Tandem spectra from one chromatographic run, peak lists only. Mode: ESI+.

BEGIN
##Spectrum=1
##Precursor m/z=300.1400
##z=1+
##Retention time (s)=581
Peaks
66.9005 Th, 8 / 85.0115 Th, 8 / 98.0838 Th, 8 / 114.0156 Th, 8 / 144.1847 Th, 10 / 168.0019 Th, 11
211.2582 Th, 12 / 224.2042 Th, 7 / 225.2726 Th, 12 / 227.1791 Th, 7 / 240.1143 Th, 29 / 258.0923 Th, 21
259.0152 Th, 12 / 264.2346 Th, 8 / 265.1296 Th, 22 / 273.3083 Th, 8 / 282.2013 Th, 100 / 283.1238 Th, 68
END

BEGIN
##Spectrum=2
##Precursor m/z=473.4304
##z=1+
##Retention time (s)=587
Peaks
102.1305 Th, 7 / 104.9926 Th, 10 / 123.0416 Th, 8 / 142.9466 Th, 10 / 218.2396 Th, 7 / 267.1238 Th, 8
277.8477 Th, 7 / 284.9356 Th, 8 / 315.2274 Th, 21 / 357.1463 Th, 20 / 361.1567 Th, 44 / 371.1638 Th, 11
384.9836 Th, 7 / 417.2195 Th, 100
END

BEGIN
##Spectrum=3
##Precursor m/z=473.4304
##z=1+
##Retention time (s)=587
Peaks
131.0592 Th, 4 / 244.1540 Th, 5 / 315.3141 Th, 6 / 337.3549 Th, 10 / 343.2899 Th, 5 / 357.1077 Th, 5
358.1814 Th, 3 / 375.7711 Th, 4 / 385.2176 Th, 5 / 388.2517 Th, 8 / 413.3101 Th, 5 / 415.2094 Th, 10
417.2552 Th, 100 / 418.2998 Th, 7 / 429.3652 Th, 6 / 441.4724 Th, 6 / 455.3755 Th, 36 / 456.4671 Th, 11
END

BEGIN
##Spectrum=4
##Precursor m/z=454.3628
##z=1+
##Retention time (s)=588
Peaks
98.1133 Th, 69 / 105.0806 Th, 55 / 113.9147 Th, 70 / 163.1074 Th, 72 / 167.2157 Th, 67 / 186.0579 Th, 100
END

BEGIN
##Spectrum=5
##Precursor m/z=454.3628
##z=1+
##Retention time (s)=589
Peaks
209.1224 Th, 11 / 228.2381 Th, 8 / 362.0851 Th, 7 / 366.3880 Th, 9 / 367.2871 Th, 12 / 369.1854 Th, 23
378.3602 Th, 8 / 391.0904 Th, 11 / 393.4216 Th, 11 / 394.4479 Th, 22 / 395.4053 Th, 17 / 396.1558 Th, 15
397.2990 Th, 11 / 408.3211 Th, 15 / 413.1714 Th, 8 / 418.2638 Th, 17 / 436.2662 Th, 100 / 437.3194 Th, 56
END

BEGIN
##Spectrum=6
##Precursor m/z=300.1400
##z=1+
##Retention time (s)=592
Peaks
114.0208 Th, 5 / 133.0337 Th, 3 / 165.1791 Th, 5 / 168.1421 Th, 13 / 177.1492 Th, 5 / 188.8257 Th, 5
228.2488 Th, 3 / 240.1145 Th, 4 / 241.0031 Th, 8 / 245.0056 Th, 4 / 248.1825 Th, 6 / 258.1705 Th, 10
264.1738 Th, 8 / 265.1932 Th, 15 / 269.2787 Th, 3 / 270.1078 Th, 6 / 282.2552 Th, 39 / 283.2652 Th, 100
END

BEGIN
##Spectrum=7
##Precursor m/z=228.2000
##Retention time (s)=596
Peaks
83.0948 Th, 2 / 95.1229 Th, 2 / 97.1246 Th, 2 / 109.0327 Th, 2 / 110.9806 Th, 2 / 128.9932 Th, 3
132.9699 Th, 1 / 147.0331 Th, 2 / 151.1669 Th, 3 / 168.0346 Th, 1 / 169.1294 Th, 3 / 175.1263 Th, 32
182.1729 Th, 2 / 192.1499 Th, 3 / 193.0851 Th, 100 / 210.1824 Th, 16 / 211.1872 Th, 89 / 211.9991 Th, 2
END

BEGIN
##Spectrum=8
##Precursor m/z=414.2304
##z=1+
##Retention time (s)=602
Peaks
199.1970 Th, 9 / 241.1503 Th, 11 / 255.2490 Th, 15 / 283.3219 Th, 19 / 301.1039 Th, 100 / 302.1823 Th, 23
317.2455 Th, 9 / 328.9563 Th, 15 / 337.2076 Th, 11 / 354.2075 Th, 14 / 355.2933 Th, 12 / 356.9839 Th, 56
368.2674 Th, 13 / 371.4058 Th, 12 / 379.3053 Th, 9 / 395.3641 Th, 80 / 396.2564 Th, 85 / 397.1909 Th, 65
END

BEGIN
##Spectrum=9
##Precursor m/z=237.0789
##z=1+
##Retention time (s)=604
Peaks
104.1427 Th, 36 / 109.0832 Th, 7 / 111.0209 Th, 6 / 121.0162 Th, 21 / 130.9608 Th, 14 / 143.1312 Th, 8
152.9314 Th, 4 / 160.1538 Th, 5 / 173.0454 Th, 11 / 181.0979 Th, 20 / 193.1997 Th, 8 / 194.9448 Th, 7
201.2161 Th, 15 / 205.1543 Th, 14 / 209.1089 Th, 15 / 219.2440 Th, 100 / 220.0938 Th, 23 / 227.9484 Th, 12
END

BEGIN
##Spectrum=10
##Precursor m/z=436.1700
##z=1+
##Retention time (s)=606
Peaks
105.8514 Th, 2 / 151.1928 Th, 2 / 157.0829 Th, 2 / 163.0605 Th, 15 / 164.0623 Th, 2 / 165.0571 Th, 6
181.0690 Th, 3 / 237.0795 Th, 87 / 238.0801 Th, 33 / 239.0757 Th, 100 / 387.1146 Th, 5 / 419.8980 Th, 2
END

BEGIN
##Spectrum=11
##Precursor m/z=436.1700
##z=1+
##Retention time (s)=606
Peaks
237.0877 Th, 8 / 238.2110 Th, 5 / 239.0705 Th, 18 / 313.1848 Th, 1 / 385.8516 Th, 4 / 387.0511 Th, 100
417.3602 Th, 4 / 418.9166 Th, 30
END

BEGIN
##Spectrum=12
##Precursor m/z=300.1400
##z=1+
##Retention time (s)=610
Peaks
97.9946 Th, 6 / 168.0863 Th, 10 / 169.1023 Th, 9 / 189.9311 Th, 7 / 213.9754 Th, 23 / 232.9746 Th, 15
236.7790 Th, 7 / 240.0596 Th, 33 / 244.2065 Th, 5 / 252.7974 Th, 12 / 254.2206 Th, 5 / 264.0503 Th, 5
265.0302 Th, 14 / 268.2200 Th, 14 / 270.2013 Th, 9 / 272.1299 Th, 9 / 281.9953 Th, 58 / 283.0995 Th, 100
END

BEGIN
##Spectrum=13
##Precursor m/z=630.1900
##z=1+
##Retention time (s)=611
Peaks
223.9774 Th, 23 / 225.0424 Th, 22 / 356.9499 Th, 38 / 371.1088 Th, 57 / 372.0728 Th, 24 / 373.0490 Th, 85
445.1469 Th, 17 / 447.0515 Th, 43 / 510.2877 Th, 44 / 545.0615 Th, 33 / 570.3883 Th, 18 / 571.3635 Th, 37
593.9895 Th, 33 / 595.2851 Th, 57 / 597.4931 Th, 20 / 611.4550 Th, 100 / 612.4713 Th, 54 / 613.3621 Th, 18
END

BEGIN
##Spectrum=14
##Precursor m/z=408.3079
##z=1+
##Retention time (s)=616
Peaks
123.0620 Th, 5 / 146.1596 Th, 9 / 219.9875 Th, 38 / 221.1124 Th, 89 / 222.2039 Th, 17 / 248.2955 Th, 7
249.1314 Th, 29 / 250.1864 Th, 76 / 266.1743 Th, 55 / 294.1539 Th, 17 / 334.2836 Th, 10 / 348.1381 Th, 19
349.1173 Th, 5 / 362.2333 Th, 100 / 366.1610 Th, 6 / 372.2516 Th, 10 / 390.3011 Th, 46 / 391.2914 Th, 20
END

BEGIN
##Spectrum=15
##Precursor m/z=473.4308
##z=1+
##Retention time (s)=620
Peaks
109.1005 Th, 5 / 123.0417 Th, 7 / 139.8901 Th, 4 / 172.1160 Th, 5 / 181.0845 Th, 5 / 197.0808 Th, 4
259.1353 Th, 4 / 267.1211 Th, 6 / 305.0965 Th, 6 / 308.8841 Th, 4 / 328.8327 Th, 5 / 357.1471 Th, 17
361.1567 Th, 57 / 363.1706 Th, 6 / 371.1615 Th, 5 / 417.2193 Th, 100 / 423.1325 Th, 4 / 441.3740 Th, 4
END

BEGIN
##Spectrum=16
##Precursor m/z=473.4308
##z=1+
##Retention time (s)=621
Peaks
208.9829 Th, 3 / 277.0987 Th, 3 / 281.2658 Th, 3 / 283.1737 Th, 3 / 357.1811 Th, 9 / 361.2655 Th, 4
388.0819 Th, 3 / 413.2628 Th, 6 / 414.1545 Th, 4 / 415.2474 Th, 8 / 417.1595 Th, 100 / 418.1920 Th, 17
427.5007 Th, 3 / 441.2473 Th, 10 / 443.3885 Th, 3 / 455.3658 Th, 24 / 456.2729 Th, 10 / 457.1236 Th, 3
END

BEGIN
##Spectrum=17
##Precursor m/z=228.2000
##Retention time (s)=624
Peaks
95.0909 Th, 3 / 97.0436 Th, 3 / 109.1127 Th, 4 / 111.0465 Th, 2 / 115.1311 Th, 1 / 129.0367 Th, 2
133.0955 Th, 2 / 135.0653 Th, 2 / 137.0425 Th, 2 / 140.9702 Th, 1 / 149.1146 Th, 1 / 150.9791 Th, 3
155.0693 Th, 2 / 169.2096 Th, 2 / 175.1365 Th, 40 / 193.0726 Th, 100 / 210.1377 Th, 23 / 211.0700 Th, 100
END

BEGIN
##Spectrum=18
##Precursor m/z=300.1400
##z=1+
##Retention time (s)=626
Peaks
106.0018 Th, 6 / 114.0246 Th, 20 / 152.1539 Th, 16 / 178.1052 Th, 3 / 182.1176 Th, 4 / 189.2181 Th, 3
218.2309 Th, 8 / 226.2141 Th, 22 / 235.9243 Th, 6 / 242.1359 Th, 3 / 254.2471 Th, 7 / 257.9406 Th, 11
259.0366 Th, 5 / 264.1803 Th, 15 / 265.2245 Th, 5 / 271.9074 Th, 5 / 282.0610 Th, 77 / 283.3282 Th, 100
END

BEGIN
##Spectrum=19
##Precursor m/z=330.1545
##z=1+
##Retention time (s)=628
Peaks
145.0290 Th, 4 / 181.1771 Th, 3 / 186.0995 Th, 24 / 206.1398 Th, 6 / 207.0959 Th, 100 / 252.1461 Th, 4
255.1608 Th, 5 / 256.2024 Th, 7 / 258.3181 Th, 4 / 268.3157 Th, 31 / 269.3236 Th, 12 / 270.2307 Th, 4
272.1849 Th, 8 / 284.2927 Th, 6 / 295.3382 Th, 5 / 311.3120 Th, 7 / 312.2183 Th, 17 / 313.2022 Th, 31
END

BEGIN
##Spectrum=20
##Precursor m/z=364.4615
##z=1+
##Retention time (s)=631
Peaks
109.1090 Th, 10 / 176.8844 Th, 7 / 231.1970 Th, 7 / 264.8986 Th, 14 / 276.2382 Th, 10 / 284.8117 Th, 11
288.3537 Th, 7 / 290.2882 Th, 15 / 302.0577 Th, 12 / 304.2923 Th, 21 / 306.0695 Th, 9 / 309.2508 Th, 14
321.2029 Th, 13 / 323.2672 Th, 10 / 332.2443 Th, 14 / 345.2759 Th, 9 / 346.3663 Th, 88 / 347.2735 Th, 100
END

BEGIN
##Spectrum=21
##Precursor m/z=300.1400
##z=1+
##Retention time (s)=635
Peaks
112.0316 Th, 9 / 134.0269 Th, 7 / 143.0813 Th, 12 / 168.0842 Th, 24 / 177.0160 Th, 8 / 199.1699 Th, 7
200.1272 Th, 5 / 229.1364 Th, 26 / 237.1265 Th, 8 / 242.0401 Th, 11 / 254.2161 Th, 8 / 256.0882 Th, 8
258.1964 Th, 5 / 264.1250 Th, 16 / 265.0239 Th, 12 / 271.0180 Th, 8 / 282.2053 Th, 100 / 283.1366 Th, 76
END

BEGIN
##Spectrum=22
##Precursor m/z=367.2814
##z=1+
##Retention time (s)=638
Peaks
123.0323 Th, 8 / 137.0305 Th, 5 / 165.1051 Th, 7 / 223.0312 Th, 6 / 235.1009 Th, 5 / 237.0909 Th, 8
253.1834 Th, 8 / 265.2183 Th, 10 / 293.1711 Th, 10 / 305.2262 Th, 8 / 307.2682 Th, 35 / 309.2731 Th, 13
321.3140 Th, 18 / 323.2353 Th, 7 / 331.4046 Th, 13 / 349.2722 Th, 100 / 350.2571 Th, 14 / 367.2848 Th, 29
END

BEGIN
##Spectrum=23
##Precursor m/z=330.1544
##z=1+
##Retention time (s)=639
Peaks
112.0452 Th, 4 / 145.0482 Th, 13 / 165.1671 Th, 7 / 169.1508 Th, 4 / 182.9782 Th, 5 / 186.1360 Th, 31
207.0857 Th, 100 / 242.1245 Th, 4 / 254.2727 Th, 6 / 255.2122 Th, 7 / 256.1877 Th, 5 / 268.2914 Th, 22
270.0863 Th, 5 / 272.2500 Th, 19 / 295.2800 Th, 5 / 311.3087 Th, 6 / 312.3296 Th, 19 / 313.2151 Th, 36
END

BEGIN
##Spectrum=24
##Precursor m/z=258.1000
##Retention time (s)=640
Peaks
83.0816 Th, 4 / 89.0213 Th, 5 / 106.0605 Th, 6 / 109.0944 Th, 7 / 118.0831 Th, 5 / 168.0036 Th, 10
186.0805 Th, 10 / 196.1993 Th, 5 / 198.1258 Th, 6 / 199.0744 Th, 8 / 200.1373 Th, 4 / 212.2386 Th, 4
212.9719 Th, 8 / 213.9405 Th, 4 / 222.2118 Th, 8 / 223.1201 Th, 12 / 240.0201 Th, 53 / 241.1462 Th, 100
END

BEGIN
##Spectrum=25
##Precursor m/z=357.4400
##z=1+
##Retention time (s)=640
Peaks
123.0415 Th, 1 / 137.0575 Th, 1 / 197.0779 Th, 1 / 209.0789 Th, 3 / 223.0951 Th, 1 / 225.0753 Th, 1
227.9260 Th, 1 / 267.9689 Th, 1 / 283.1147 Th, 1 / 316.8581 Th, 5 / 326.8535 Th, 3 / 357.4393 Th, 100
END

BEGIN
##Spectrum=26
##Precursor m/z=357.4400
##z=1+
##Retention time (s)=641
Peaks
137.1024 Th, 28 / 179.1497 Th, 19 / 183.2209 Th, 22 / 193.2094 Th, 14 / 203.1151 Th, 17 / 209.0833 Th, 68
229.2728 Th, 15 / 247.1681 Th, 19 / 265.3046 Th, 23 / 267.1246 Th, 26 / 269.1531 Th, 20 / 283.2739 Th, 100
296.3195 Th, 14 / 297.2050 Th, 17 / 299.3326 Th, 21 / 311.3142 Th, 22 / 321.2791 Th, 31 / 339.2770 Th, 78
END

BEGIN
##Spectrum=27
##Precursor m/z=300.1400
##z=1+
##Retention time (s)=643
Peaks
106.0604 Th, 5 / 111.9985 Th, 15 / 129.0493 Th, 19 / 173.0584 Th, 8 / 179.8969 Th, 8 / 182.1887 Th, 16
225.2525 Th, 20 / 226.0550 Th, 4 / 231.1095 Th, 6 / 236.1635 Th, 5 / 247.2515 Th, 10 / 255.2369 Th, 7
258.2886 Th, 10 / 262.0132 Th, 6 / 270.3288 Th, 10 / 272.2534 Th, 10 / 282.1882 Th, 44 / 283.1694 Th, 100
END

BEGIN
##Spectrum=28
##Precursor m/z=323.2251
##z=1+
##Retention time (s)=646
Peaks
109.0685 Th, 9 / 122.9779 Th, 8 / 137.0159 Th, 7 / 151.0685 Th, 6 / 177.1264 Th, 7 / 191.0401 Th, 10
209.1274 Th, 27 / 235.0523 Th, 21 / 262.2350 Th, 9 / 263.1109 Th, 28 / 265.1703 Th, 19 / 277.1747 Th, 17
281.1522 Th, 8 / 287.1891 Th, 15 / 291.1198 Th, 9 / 295.2196 Th, 8 / 305.1287 Th, 100 / 306.0895 Th, 8
END

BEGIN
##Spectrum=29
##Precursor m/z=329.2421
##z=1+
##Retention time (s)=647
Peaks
124.9433 Th, 7 / 137.0761 Th, 8 / 181.0914 Th, 14 / 183.0080 Th, 17 / 186.0367 Th, 25 / 197.0788 Th, 23
217.1118 Th, 7 / 239.0092 Th, 13 / 251.0221 Th, 18 / 252.9586 Th, 16 / 255.0857 Th, 58 / 268.1951 Th, 78
269.1027 Th, 20 / 279.1216 Th, 8 / 283.1703 Th, 9 / 293.0614 Th, 12 / 311.1234 Th, 100 / 312.1555 Th, 32
END

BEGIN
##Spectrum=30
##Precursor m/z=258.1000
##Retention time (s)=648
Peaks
124.0789 Th, 6 / 141.1302 Th, 6 / 146.9742 Th, 7 / 151.1217 Th, 4 / 155.8647 Th, 6 / 167.9473 Th, 5
182.9690 Th, 11 / 185.0417 Th, 4 / 194.2379 Th, 4 / 208.2166 Th, 14 / 213.1060 Th, 5 / 217.1703 Th, 9
223.2095 Th, 8 / 226.1534 Th, 10 / 230.0680 Th, 13 / 240.1245 Th, 46 / 241.0484 Th, 100 / 258.1037 Th, 7
END

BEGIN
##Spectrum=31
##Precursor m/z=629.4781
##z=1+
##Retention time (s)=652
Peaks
337.1865 Th, 51 / 349.2531 Th, 20 / 351.2690 Th, 59 / 415.2270 Th, 20 / 499.1936 Th, 29 / 544.0824 Th, 40
545.1323 Th, 27 / 553.2308 Th, 15 / 569.2505 Th, 24 / 570.4619 Th, 15 / 572.2056 Th, 20 / 573.2493 Th, 30
583.1751 Th, 20 / 593.1778 Th, 23 / 597.4287 Th, 34 / 610.3945 Th, 28 / 611.3679 Th, 100 / 612.3620 Th, 64
END

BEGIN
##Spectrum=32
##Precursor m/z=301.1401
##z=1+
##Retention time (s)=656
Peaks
171.1435 Th, 4 / 174.9621 Th, 4 / 186.8560 Th, 5 / 188.8616 Th, 5 / 190.9728 Th, 5 / 197.1302 Th, 4
203.1588 Th, 4 / 213.1800 Th, 5 / 217.1045 Th, 10 / 227.1736 Th, 10 / 240.2304 Th, 100 / 241.0423 Th, 10
245.0721 Th, 8 / 265.1150 Th, 5 / 273.2422 Th, 3 / 283.2285 Th, 14 / 284.1531 Th, 13 / 301.1359 Th, 53
END

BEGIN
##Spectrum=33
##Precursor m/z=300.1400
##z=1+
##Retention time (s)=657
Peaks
97.0781 Th, 16 / 113.0833 Th, 4 / 121.0657 Th, 13 / 136.9987 Th, 4 / 159.0730 Th, 8 / 168.1458 Th, 7
170.0865 Th, 6 / 198.1255 Th, 8 / 226.1078 Th, 5 / 240.2945 Th, 13 / 241.9453 Th, 10 / 245.0987 Th, 10
255.2666 Th, 6 / 258.2733 Th, 10 / 264.0901 Th, 11 / 264.9988 Th, 7 / 282.1777 Th, 100 / 283.1604 Th, 68
END

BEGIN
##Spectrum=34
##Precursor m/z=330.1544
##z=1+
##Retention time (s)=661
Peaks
136.9675 Th, 6 / 169.1451 Th, 5 / 185.9982 Th, 28 / 196.1023 Th, 6 / 207.0592 Th, 100 / 208.0182 Th, 5
245.0610 Th, 7 / 253.1307 Th, 7 / 255.1548 Th, 10 / 256.1436 Th, 9 / 268.2460 Th, 20 / 270.2718 Th, 7
272.1478 Th, 14 / 288.1460 Th, 5 / 295.0810 Th, 6 / 302.9482 Th, 5 / 312.1377 Th, 30 / 313.3347 Th, 33
END

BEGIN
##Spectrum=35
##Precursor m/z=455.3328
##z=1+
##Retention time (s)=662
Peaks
209.1731 Th, 13 / 269.2065 Th, 7 / 295.1778 Th, 8 / 309.2079 Th, 8 / 323.3513 Th, 7 / 325.0433 Th, 15
367.2575 Th, 9 / 369.8549 Th, 9 / 371.2001 Th, 100 / 381.3025 Th, 10 / 395.2921 Th, 32 / 397.3214 Th, 16
413.0844 Th, 11 / 419.2425 Th, 11 / 427.3132 Th, 7 / 437.3494 Th, 78 / 439.2479 Th, 7 / 446.6800 Th, 14
END

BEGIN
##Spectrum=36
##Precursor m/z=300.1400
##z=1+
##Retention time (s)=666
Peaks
124.9412 Th, 12 / 179.1815 Th, 14 / 195.0982 Th, 15 / 204.1997 Th, 14 / 207.0603 Th, 24 / 214.1401 Th, 15
222.1025 Th, 11 / 225.8715 Th, 29 / 239.8648 Th, 19 / 241.2456 Th, 14 / 241.9984 Th, 23 / 244.1879 Th, 15
254.1786 Th, 14 / 256.2815 Th, 11 / 258.1709 Th, 12 / 265.1246 Th, 27 / 282.1314 Th, 66 / 283.2892 Th, 100
END

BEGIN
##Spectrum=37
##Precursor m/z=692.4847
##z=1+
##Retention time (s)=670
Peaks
184.0089 Th, 100 / 413.3172 Th, 2 / 414.2646 Th, 2 / 524.4820 Th, 3 / 571.3873 Th, 1 / 607.1646 Th, 4
608.2233 Th, 1 / 632.7498 Th, 1 / 634.0098 Th, 1 / 649.5513 Th, 1 / 656.2106 Th, 1 / 657.4656 Th, 2
674.4133 Th, 10 / 675.4446 Th, 8
END

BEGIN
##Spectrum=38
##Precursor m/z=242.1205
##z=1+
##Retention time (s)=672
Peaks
108.9682 Th, 14 / 111.0321 Th, 6 / 142.0746 Th, 12 / 144.0247 Th, 10 / 168.1389 Th, 10 / 169.1115 Th, 16
182.0979 Th, 42 / 183.0569 Th, 12 / 184.1297 Th, 8 / 188.9817 Th, 8 / 196.0661 Th, 11 / 200.9208 Th, 11
205.2286 Th, 8 / 206.2522 Th, 11 / 207.1359 Th, 27 / 214.0065 Th, 17 / 224.1260 Th, 100 / 225.2083 Th, 88
END

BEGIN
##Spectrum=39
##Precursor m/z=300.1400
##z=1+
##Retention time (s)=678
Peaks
114.0102 Th, 12 / 144.0941 Th, 9 / 151.9460 Th, 7 / 168.0354 Th, 5 / 177.9541 Th, 4 / 188.2173 Th, 4
212.1046 Th, 14 / 218.1371 Th, 11 / 224.9174 Th, 4 / 236.1749 Th, 3 / 239.9995 Th, 10 / 241.1324 Th, 15
241.8668 Th, 8 / 250.1384 Th, 6 / 254.3213 Th, 13 / 281.3382 Th, 11 / 282.2371 Th, 66 / 283.1175 Th, 100
END

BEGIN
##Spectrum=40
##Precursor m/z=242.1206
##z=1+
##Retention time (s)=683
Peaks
101.0740 Th, 5 / 121.0157 Th, 6 / 142.1560 Th, 14 / 150.1688 Th, 8 / 168.8286 Th, 6 / 182.0700 Th, 49
184.2001 Th, 5 / 196.1475 Th, 18 / 197.0421 Th, 6 / 199.0453 Th, 15 / 200.0751 Th, 31 / 206.1951 Th, 8
207.1460 Th, 12 / 214.0912 Th, 7 / 215.0316 Th, 7 / 223.1038 Th, 7 / 224.1042 Th, 100 / 225.0861 Th, 38
END

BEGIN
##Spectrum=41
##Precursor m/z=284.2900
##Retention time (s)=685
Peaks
88.1187 Th, 7 / 99.0610 Th, 8 / 102.0613 Th, 10 / 178.1239 Th, 7 / 196.1910 Th, 8 / 197.1558 Th, 11
199.9512 Th, 18 / 207.2185 Th, 14 / 211.1556 Th, 8 / 224.1535 Th, 9 / 226.2058 Th, 21 / 231.1654 Th, 9
239.1487 Th, 8 / 240.0665 Th, 7 / 247.8861 Th, 10 / 249.1953 Th, 22 / 266.2348 Th, 100 / 267.1584 Th, 61
END

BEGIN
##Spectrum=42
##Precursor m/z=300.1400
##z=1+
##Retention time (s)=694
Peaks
90.1262 Th, 21 / 109.0977 Th, 19 / 127.1239 Th, 12 / 150.8764 Th, 6 / 168.1422 Th, 24 / 179.1521 Th, 7
183.1589 Th, 13 / 194.8334 Th, 6 / 201.0242 Th, 13 / 208.2086 Th, 6 / 224.2712 Th, 8 / 237.1927 Th, 15
241.2155 Th, 19 / 244.2122 Th, 10 / 245.0876 Th, 22 / 258.1980 Th, 9 / 265.3153 Th, 17 / 283.3140 Th, 100
END

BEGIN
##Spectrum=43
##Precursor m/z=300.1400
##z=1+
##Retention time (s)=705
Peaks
137.1627 Th, 4 / 167.9172 Th, 4 / 169.1904 Th, 14 / 176.0373 Th, 10 / 183.0551 Th, 5 / 189.1685 Th, 4
195.1660 Th, 22 / 197.1611 Th, 11 / 198.1381 Th, 4 / 237.0479 Th, 22 / 240.1244 Th, 18 / 241.0913 Th, 31
242.0557 Th, 7 / 272.1549 Th, 3 / 273.1960 Th, 19 / 282.1594 Th, 66 / 283.0266 Th, 100 / 283.7869 Th, 9
END

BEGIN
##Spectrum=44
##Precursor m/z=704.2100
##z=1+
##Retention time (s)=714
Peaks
357.1670 Th, 19 / 371.1851 Th, 14 / 372.1578 Th, 11 / 373.0341 Th, 14 / 429.1272 Th, 11 / 430.0725 Th, 9
431.1157 Th, 24 / 445.0370 Th, 13 / 446.1043 Th, 10 / 447.0742 Th, 34 / 619.3358 Th, 100 / 645.5102 Th, 9
652.9022 Th, 9 / 668.9866 Th, 54 / 685.5089 Th, 17 / 686.5313 Th, 30 / 687.4356 Th, 12 / 695.2146 Th, 14
END

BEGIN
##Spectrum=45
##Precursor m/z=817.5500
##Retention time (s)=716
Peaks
219.1646 Th, 10 / 538.3852 Th, 2 / 574.7665 Th, 2 / 576.2175 Th, 100 / 630.8716 Th, 3 / 632.2491 Th, 85
687.2087 Th, 2 / 688.3406 Th, 14 / 799.7402 Th, 1 / 800.6620 Th, 3
END

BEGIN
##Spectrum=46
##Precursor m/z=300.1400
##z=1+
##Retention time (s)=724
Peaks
98.0617 Th, 8 / 123.0930 Th, 8 / 128.0763 Th, 10 / 152.9962 Th, 13 / 191.1800 Th, 15 / 193.1635 Th, 9
198.1406 Th, 9 / 204.1757 Th, 8 / 215.1301 Th, 13 / 216.0960 Th, 14 / 226.0799 Th, 38 / 238.0793 Th, 8
240.1010 Th, 12 / 240.9949 Th, 14 / 258.1761 Th, 20 / 259.1018 Th, 10 / 282.2818 Th, 95 / 283.2090 Th, 100
END

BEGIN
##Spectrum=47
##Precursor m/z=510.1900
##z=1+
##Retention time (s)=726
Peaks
237.0611 Th, 20 / 238.1136 Th, 7 / 239.0590 Th, 18 / 311.0768 Th, 1 / 313.0930 Th, 2 / 459.2618 Th, 1
460.2688 Th, 6 / 461.1107 Th, 100 / 492.3582 Th, 2 / 493.3508 Th, 2
END

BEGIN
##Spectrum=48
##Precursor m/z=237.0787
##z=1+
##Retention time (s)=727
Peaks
104.0283 Th, 50 / 105.0309 Th, 7 / 109.0391 Th, 5 / 121.0718 Th, 5 / 123.0625 Th, 5 / 135.1475 Th, 6
137.0711 Th, 5 / 139.0365 Th, 7 / 159.0795 Th, 5 / 161.1030 Th, 6 / 163.0573 Th, 6 / 177.0302 Th, 8
179.1537 Th, 15 / 191.1385 Th, 9 / 201.0907 Th, 21 / 205.1815 Th, 6 / 219.1002 Th, 100 / 220.1701 Th, 6
END

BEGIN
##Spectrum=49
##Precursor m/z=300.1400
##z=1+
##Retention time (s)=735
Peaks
97.0481 Th, 7 / 127.8717 Th, 7 / 168.0910 Th, 10 / 180.9823 Th, 8 / 184.2082 Th, 9 / 204.2218 Th, 24
215.1128 Th, 9 / 216.1441 Th, 15 / 241.2139 Th, 10 / 245.2824 Th, 9 / 253.1298 Th, 8 / 255.2491 Th, 47
265.2471 Th, 15 / 268.2766 Th, 18 / 281.1807 Th, 17 / 282.2160 Th, 86 / 283.2309 Th, 100 / 285.7444 Th, 8
END

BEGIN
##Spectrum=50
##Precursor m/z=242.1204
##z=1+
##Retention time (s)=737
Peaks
81.0653 Th, 6 / 85.1206 Th, 6 / 97.1197 Th, 4 / 109.1477 Th, 5 / 112.0539 Th, 6 / 150.9253 Th, 5
165.1019 Th, 5 / 181.0310 Th, 10 / 182.1096 Th, 41 / 184.0768 Th, 13 / 186.2078 Th, 5 / 195.9904 Th, 6
198.1177 Th, 11 / 200.0148 Th, 31 / 206.1200 Th, 9 / 211.0636 Th, 9 / 224.0918 Th, 100 / 225.1404 Th, 27
END

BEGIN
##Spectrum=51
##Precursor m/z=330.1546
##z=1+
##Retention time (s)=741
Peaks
107.9129 Th, 4 / 111.1214 Th, 4 / 145.0557 Th, 7 / 168.9552 Th, 5 / 183.1786 Th, 4 / 186.0889 Th, 18
198.0911 Th, 4 / 206.0103 Th, 5 / 207.0745 Th, 100 / 253.2615 Th, 4 / 255.2974 Th, 7 / 267.1155 Th, 8
268.2352 Th, 22 / 269.2140 Th, 13 / 272.2333 Th, 9 / 295.1559 Th, 9 / 312.3429 Th, 27 / 313.2590 Th, 28
END

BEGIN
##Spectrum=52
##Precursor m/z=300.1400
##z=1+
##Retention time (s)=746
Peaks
108.9863 Th, 3 / 136.0355 Th, 5 / 167.9731 Th, 10 / 199.1056 Th, 5 / 205.2319 Th, 5 / 212.0760 Th, 24
229.0159 Th, 11 / 238.0756 Th, 4 / 240.1963 Th, 40 / 240.8874 Th, 9 / 245.2678 Th, 9 / 245.8690 Th, 4
254.1921 Th, 15 / 265.1902 Th, 18 / 268.3062 Th, 20 / 281.2036 Th, 18 / 282.1900 Th, 37 / 283.2443 Th, 100
END

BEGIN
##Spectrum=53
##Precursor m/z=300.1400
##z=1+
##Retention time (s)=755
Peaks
106.9763 Th, 10 / 114.1262 Th, 14 / 116.9799 Th, 7 / 135.0060 Th, 4 / 137.0261 Th, 6 / 168.0225 Th, 23
180.1162 Th, 7 / 219.1966 Th, 6 / 225.1197 Th, 10 / 239.0659 Th, 11 / 240.1259 Th, 46 / 241.0393 Th, 7
244.2017 Th, 14 / 258.1467 Th, 9 / 264.2112 Th, 35 / 265.2247 Th, 20 / 282.2726 Th, 100 / 283.2329 Th, 83
END

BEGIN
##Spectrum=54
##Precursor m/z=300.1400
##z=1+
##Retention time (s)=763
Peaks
139.9098 Th, 9 / 168.9447 Th, 12 / 184.1356 Th, 15 / 218.0640 Th, 11 / 224.9985 Th, 8 / 226.2400 Th, 16
240.0928 Th, 31 / 242.1862 Th, 14 / 246.1557 Th, 19 / 251.1615 Th, 12 / 254.0098 Th, 14 / 255.1208 Th, 18
258.1163 Th, 12 / 265.0310 Th, 35 / 266.1053 Th, 17 / 272.1689 Th, 12 / 282.2475 Th, 64 / 283.1747 Th, 100
END

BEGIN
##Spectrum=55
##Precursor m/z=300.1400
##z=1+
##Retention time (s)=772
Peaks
82.0801 Th, 11 / 101.0227 Th, 8 / 141.1300 Th, 11 / 142.0810 Th, 7 / 161.1233 Th, 12 / 164.1710 Th, 9
168.1588 Th, 7 / 182.1386 Th, 11 / 207.2409 Th, 9 / 227.1984 Th, 17 / 240.1538 Th, 44 / 247.1562 Th, 8
256.2640 Th, 12 / 258.0910 Th, 14 / 265.2275 Th, 6 / 271.8217 Th, 14 / 282.2544 Th, 100 / 283.1815 Th, 70
END

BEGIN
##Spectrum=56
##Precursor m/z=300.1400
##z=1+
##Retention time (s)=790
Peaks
100.1394 Th, 5 / 123.1046 Th, 3 / 165.0962 Th, 4 / 168.0298 Th, 6 / 194.2256 Th, 3 / 195.1996 Th, 7
196.1509 Th, 3 / 216.1237 Th, 4 / 221.1347 Th, 14 / 238.8089 Th, 3 / 240.1677 Th, 36 / 242.0824 Th, 8
255.3114 Th, 6 / 264.2836 Th, 13 / 265.2723 Th, 7 / 280.2406 Th, 9 / 282.3070 Th, 30 / 283.1675 Th, 100
END

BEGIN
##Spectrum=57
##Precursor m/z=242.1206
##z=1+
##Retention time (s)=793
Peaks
95.0877 Th, 6 / 97.9944 Th, 12 / 106.9774 Th, 6 / 111.9234 Th, 7 / 139.9958 Th, 6 / 142.0197 Th, 8
152.0407 Th, 6 / 157.9977 Th, 10 / 168.9141 Th, 11 / 182.0251 Th, 91 / 183.8328 Th, 5 / 185.1345 Th, 13
196.1819 Th, 18 / 197.1999 Th, 8 / 200.0409 Th, 21 / 206.0224 Th, 8 / 224.0095 Th, 100 / 225.0450 Th, 58
END

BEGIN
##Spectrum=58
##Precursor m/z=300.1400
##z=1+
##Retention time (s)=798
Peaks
88.1161 Th, 6 / 109.0779 Th, 8 / 125.1209 Th, 6 / 158.2011 Th, 10 / 162.8720 Th, 31 / 164.1848 Th, 8
168.1205 Th, 9 / 175.8320 Th, 9 / 197.0846 Th, 7 / 215.0965 Th, 13 / 237.9723 Th, 18 / 239.1718 Th, 7
240.2819 Th, 18 / 241.1684 Th, 6 / 258.0196 Th, 14 / 265.0611 Th, 21 / 282.2733 Th, 77 / 283.2343 Th, 100
END

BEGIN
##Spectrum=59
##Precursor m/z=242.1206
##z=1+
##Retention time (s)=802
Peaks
81.0563 Th, 14 / 126.1155 Th, 12 / 155.9372 Th, 6 / 156.9649 Th, 6 / 159.1029 Th, 8 / 164.0741 Th, 10
167.9090 Th, 8 / 181.9086 Th, 80 / 183.0377 Th, 48 / 196.1116 Th, 17 / 197.0026 Th, 11 / 198.2423 Th, 10
200.0653 Th, 23 / 200.8594 Th, 10 / 206.1104 Th, 8 / 223.2570 Th, 27 / 224.1064 Th, 100 / 225.1067 Th, 28
END

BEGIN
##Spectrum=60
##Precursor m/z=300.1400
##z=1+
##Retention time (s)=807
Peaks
80.9774 Th, 5 / 109.0746 Th, 11 / 128.0569 Th, 6 / 136.1478 Th, 13 / 146.0402 Th, 8 / 176.0599 Th, 7
183.1602 Th, 15 / 198.0831 Th, 8 / 200.0607 Th, 13 / 214.9561 Th, 20 / 235.0579 Th, 8 / 242.2217 Th, 8
245.1386 Th, 9 / 248.0846 Th, 17 / 254.2758 Th, 21 / 256.1116 Th, 7 / 282.2283 Th, 100 / 283.1952 Th, 61
END

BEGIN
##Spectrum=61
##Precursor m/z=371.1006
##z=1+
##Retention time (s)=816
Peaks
91.0568 Th, 1 / 148.1198 Th, 1 / 149.0447 Th, 5 / 266.9990 Th, 54 / 268.9783 Th, 3 / 281.0513 Th, 9
285.0098 Th, 100 / 299.0622 Th, 7 / 339.0383 Th, 4 / 355.0699 Th, 87
END

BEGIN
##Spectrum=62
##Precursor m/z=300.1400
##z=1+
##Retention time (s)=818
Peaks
110.9935 Th, 6 / 112.0966 Th, 11 / 149.0300 Th, 5 / 166.0915 Th, 5 / 168.1442 Th, 7 / 199.1948 Th, 4
200.1702 Th, 8 / 215.0948 Th, 15 / 224.2350 Th, 6 / 226.0829 Th, 6 / 234.2646 Th, 8 / 239.9161 Th, 9
240.9828 Th, 7 / 244.2894 Th, 16 / 254.0474 Th, 7 / 264.2231 Th, 9 / 282.1920 Th, 66 / 283.3089 Th, 100
END

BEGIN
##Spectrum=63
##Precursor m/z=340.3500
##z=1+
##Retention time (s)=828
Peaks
97.0835 Th, 2 / 111.0291 Th, 1 / 125.0150 Th, 1 / 164.2034 Th, 2 / 171.1157 Th, 1 / 185.1502 Th, 1
195.2068 Th, 1 / 199.2348 Th, 2 / 200.2201 Th, 2 / 213.2292 Th, 2 / 242.2766 Th, 3 / 256.2484 Th, 2
270.3055 Th, 3 / 284.3446 Th, 3 / 303.3466 Th, 4 / 304.3461 Th, 6 / 305.3461 Th, 50 / 323.3557 Th, 100
END

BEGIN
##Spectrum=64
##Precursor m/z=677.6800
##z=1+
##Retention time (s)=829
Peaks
184.1097 Th, 2 / 303.2634 Th, 2 / 304.3488 Th, 3 / 305.3204 Th, 1 / 321.2607 Th, 2 / 322.2689 Th, 5
323.2579 Th, 3 / 338.2971 Th, 53 / 339.3026 Th, 100 / 340.3164 Th, 46 / 659.4844 Th, 2
END

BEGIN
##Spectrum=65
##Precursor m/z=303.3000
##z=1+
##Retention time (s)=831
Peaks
81.0822 Th, 28 / 95.0501 Th, 30 / 109.0483 Th, 29 / 121.0264 Th, 46 / 123.0457 Th, 25 / 135.0614 Th, 100
137.0697 Th, 19 / 149.0744 Th, 91 / 163.0896 Th, 72 / 177.1396 Th, 50 / 191.1328 Th, 40 / 205.1819 Th, 38
207.1591 Th, 22 / 219.1609 Th, 36 / 221.2124 Th, 29 / 233.2312 Th, 38 / 247.2353 Th, 39 / 261.2516 Th, 18
END

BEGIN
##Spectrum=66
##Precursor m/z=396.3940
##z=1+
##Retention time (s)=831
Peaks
95.0837 Th, 16 / 105.0331 Th, 19 / 160.0068 Th, 50 / 172.0067 Th, 84 / 174.0223 Th, 24 / 176.0028 Th, 17
186.0221 Th, 100 / 200.0383 Th, 55 / 211.0779 Th, 18 / 214.0531 Th, 19 / 228.0692 Th, 26 / 256.1000 Th, 38
263.3295 Th, 16 / 284.1315 Th, 22 / 285.1705 Th, 22 / 298.1488 Th, 25 / 360.3098 Th, 16 / 376.2896 Th, 58
END

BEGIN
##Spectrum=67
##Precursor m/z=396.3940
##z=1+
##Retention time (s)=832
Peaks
109.0897 Th, 17 / 150.8626 Th, 25 / 171.9242 Th, 25 / 225.1960 Th, 17 / 242.1832 Th, 27 / 256.1238 Th, 28
284.1573 Th, 33 / 293.1687 Th, 16 / 298.1686 Th, 73 / 310.9654 Th, 18 / 312.2325 Th, 28 / 336.3188 Th, 42
337.1837 Th, 31 / 354.1497 Th, 22 / 360.3500 Th, 23 / 376.3271 Th, 33 / 378.3016 Th, 100 / 379.3464 Th, 71
END

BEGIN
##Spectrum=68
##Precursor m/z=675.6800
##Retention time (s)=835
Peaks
184.0732 Th, 100 / 185.0769 Th, 26 / 186.0775 Th, 15 / 196.1974 Th, 1 / 303.3048 Th, 1 / 321.3141 Th, 4
338.3412 Th, 9 / 354.8837 Th, 1 / 386.8249 Th, 1 / 498.1208 Th, 1 / 508.2075 Th, 1
END

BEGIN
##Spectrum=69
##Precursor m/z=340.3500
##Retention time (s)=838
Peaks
98.0287 Th, 2 / 150.0659 Th, 2 / 151.1478 Th, 2 / 157.0615 Th, 2 / 199.1112 Th, 2 / 206.1701 Th, 1
227.2334 Th, 2 / 241.2039 Th, 2 / 242.2559 Th, 2 / 255.1588 Th, 2 / 256.2488 Th, 3 / 269.1800 Th, 2
270.2231 Th, 3 / 284.2399 Th, 2 / 303.2793 Th, 3 / 304.2699 Th, 4 / 305.2537 Th, 47 / 323.2577 Th, 100
END

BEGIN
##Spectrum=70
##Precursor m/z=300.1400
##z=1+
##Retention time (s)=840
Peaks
127.9727 Th, 10 / 152.0497 Th, 22 / 168.0914 Th, 6 / 190.1685 Th, 6 / 199.9569 Th, 5 / 204.0564 Th, 6
212.0107 Th, 28 / 215.1444 Th, 13 / 222.1201 Th, 9 / 226.9970 Th, 21 / 241.1926 Th, 13 / 242.0044 Th, 7
245.1072 Th, 8 / 257.9491 Th, 15 / 265.2603 Th, 5 / 282.1973 Th, 56 / 283.1796 Th, 100 / 283.9269 Th, 5
END

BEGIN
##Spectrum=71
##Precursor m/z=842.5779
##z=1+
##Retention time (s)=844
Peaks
393.2943 Th, 17 / 529.4280 Th, 17 / 598.4778 Th, 19 / 644.7334 Th, 29 / 695.4498 Th, 52 / 697.6795 Th, 21
740.6076 Th, 21 / 744.5109 Th, 33 / 757.3890 Th, 100 / 758.2272 Th, 23 / 766.5157 Th, 30 / 773.0101 Th, 19
782.4517 Th, 53 / 784.2673 Th, 37 / 797.7778 Th, 21 / 803.4300 Th, 38 / 806.3003 Th, 32 / 824.3198 Th, 87
END

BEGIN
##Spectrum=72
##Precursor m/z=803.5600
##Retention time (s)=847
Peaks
203.1113 Th, 6 / 204.1447 Th, 4 / 205.1601 Th, 1 / 219.1310 Th, 100 / 220.1388 Th, 76 / 221.1424 Th, 17
505.0864 Th, 1 / 506.0942 Th, 2 / 560.8915 Th, 3 / 562.1208 Th, 3 / 617.2323 Th, 2 / 618.4091 Th, 1
674.3567 Th, 1 / 729.6060 Th, 4 / 730.4693 Th, 7 / 784.4903 Th, 4 / 785.6976 Th, 14 / 786.5568 Th, 24
END

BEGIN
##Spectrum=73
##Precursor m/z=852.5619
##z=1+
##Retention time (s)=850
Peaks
591.1063 Th, 38 / 634.3416 Th, 53 / 706.4974 Th, 24 / 707.5508 Th, 27 / 708.8514 Th, 37 / 716.2523 Th, 24
717.6989 Th, 29 / 733.6381 Th, 22 / 765.4148 Th, 70 / 767.3463 Th, 100 / 768.5901 Th, 38 / 793.1310 Th, 100
794.1487 Th, 44 / 808.6150 Th, 36 / 816.3714 Th, 31 / 817.3799 Th, 25 / 834.3996 Th, 90 / 835.4136 Th, 66
END

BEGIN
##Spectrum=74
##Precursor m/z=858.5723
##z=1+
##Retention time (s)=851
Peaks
422.1420 Th, 31 / 634.3992 Th, 14 / 640.3782 Th, 38 / 641.3350 Th, 29 / 658.8225 Th, 12 / 673.6169 Th, 20
722.2499 Th, 27 / 737.7618 Th, 16 / 771.6259 Th, 15 / 773.2462 Th, 42 / 774.3504 Th, 21 / 798.5632 Th, 47
799.5942 Th, 40 / 800.7350 Th, 20 / 822.4569 Th, 15 / 840.5027 Th, 100 / 841.6505 Th, 21 / 843.3303 Th, 13
END

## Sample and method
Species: Homo sapiens
Acquired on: LTQ Velos ETD
Material: blood plasma
Method: LC-MS/MS lipidomics positive mode
Clinical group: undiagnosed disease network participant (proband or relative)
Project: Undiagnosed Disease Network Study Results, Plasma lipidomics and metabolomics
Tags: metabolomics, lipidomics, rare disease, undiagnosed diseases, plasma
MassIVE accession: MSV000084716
